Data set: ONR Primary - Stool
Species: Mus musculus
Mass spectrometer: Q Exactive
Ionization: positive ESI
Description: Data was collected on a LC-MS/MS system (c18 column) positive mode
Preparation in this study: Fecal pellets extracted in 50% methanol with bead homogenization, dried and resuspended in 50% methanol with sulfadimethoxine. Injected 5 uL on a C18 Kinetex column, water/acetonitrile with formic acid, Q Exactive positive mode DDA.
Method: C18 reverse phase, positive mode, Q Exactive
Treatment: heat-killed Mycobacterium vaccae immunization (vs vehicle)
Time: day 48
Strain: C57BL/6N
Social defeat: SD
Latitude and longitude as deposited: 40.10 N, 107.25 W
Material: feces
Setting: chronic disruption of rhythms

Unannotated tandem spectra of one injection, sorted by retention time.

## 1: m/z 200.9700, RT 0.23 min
data <- data.frame(mz = c(84.9598, 116.9881, 134.9989, 141.1023, 153.0094, 162.9939, 172.9780, 190.9886, 191.9895, 200.9728),
  rel_int = c(8, 3, 24, 7, 12, 24, 11, 100, 7, 24))

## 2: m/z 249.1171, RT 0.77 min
data <- data.frame(mz = c(58.0145, 84.0811, 192.9078, 230.1032, 231.1055, 232.0604, 249.1174),
  rel_int = c(4, 5, 7, 32, 9, 6, 100))

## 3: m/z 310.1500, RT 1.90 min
data <- data.frame(mz = c(75.9943, 100.0218, 105.0008, 146.0268, 310.1464),
  rel_int = c(3, 12, 6, 70, 100))

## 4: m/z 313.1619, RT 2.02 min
data <- data.frame(mz = c(53.0832, 76.0518, 84.0811, 92.9193, 123.0437, 140.0829, 221.1398, 295.1514, 313.1613),
  rel_int = c(6, 7, 12, 7, 11, 8, 8, 9, 100))

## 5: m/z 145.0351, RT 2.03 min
data <- data.frame(mz = c(84.9597, 97.0076, 117.0699, 118.0651, 121.9664, 122.0192),
  rel_int = c(11, 11, 4, 21, 5, 100))

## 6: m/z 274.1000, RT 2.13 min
data <- data.frame(mz = c(84.0808, 91.9115, 94.0651),
  rel_int = c(100, 97, 78))

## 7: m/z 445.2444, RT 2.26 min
data <- data.frame(mz = c(84.0808, 96.0806, 187.0558, 400.2229, 445.2444),
  rel_int = c(14, 9, 7, 40, 100))

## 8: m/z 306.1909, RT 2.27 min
data <- data.frame(mz = c(62.0605, 70.0655, 84.0809, 93.0695, 132.0657, 210.1489, 228.1597, 246.1693, 252.1602, 270.1689, 288.1794, 306.1941),
  rel_int = c(9, 6, 11, 6, 11, 47, 85, 99, 22, 14, 11, 100))

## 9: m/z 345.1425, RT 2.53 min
data <- data.frame(mz = c(112.0538, 123.0440, 204.0641, 207.0508, 222.0743, 247.8654, 345.1416),
  rel_int = c(3, 27, 36, 3, 5, 3, 100))

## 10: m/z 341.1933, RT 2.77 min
data <- data.frame(mz = c(50.9481, 60.0451, 70.0654, 75.0604, 82.0655, 86.0964, 91.9127, 97.0649, 184.7928, 323.1889, 341.1929),
  rel_int = c(4, 4, 10, 5, 5, 5, 6, 5, 5, 4, 100))

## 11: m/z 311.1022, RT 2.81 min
data <- data.frame(mz = c(84.0809, 128.0305, 152.0562, 220.9708, 249.1015, 270.2301, 293.1858, 311.0991),
  rel_int = c(11, 8, 16, 9, 13, 9, 14, 100))

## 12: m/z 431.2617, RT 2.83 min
data <- data.frame(mz = c(146.0610, 188.0713, 272.7600, 431.2610),
  rel_int = c(8, 22, 7, 100))
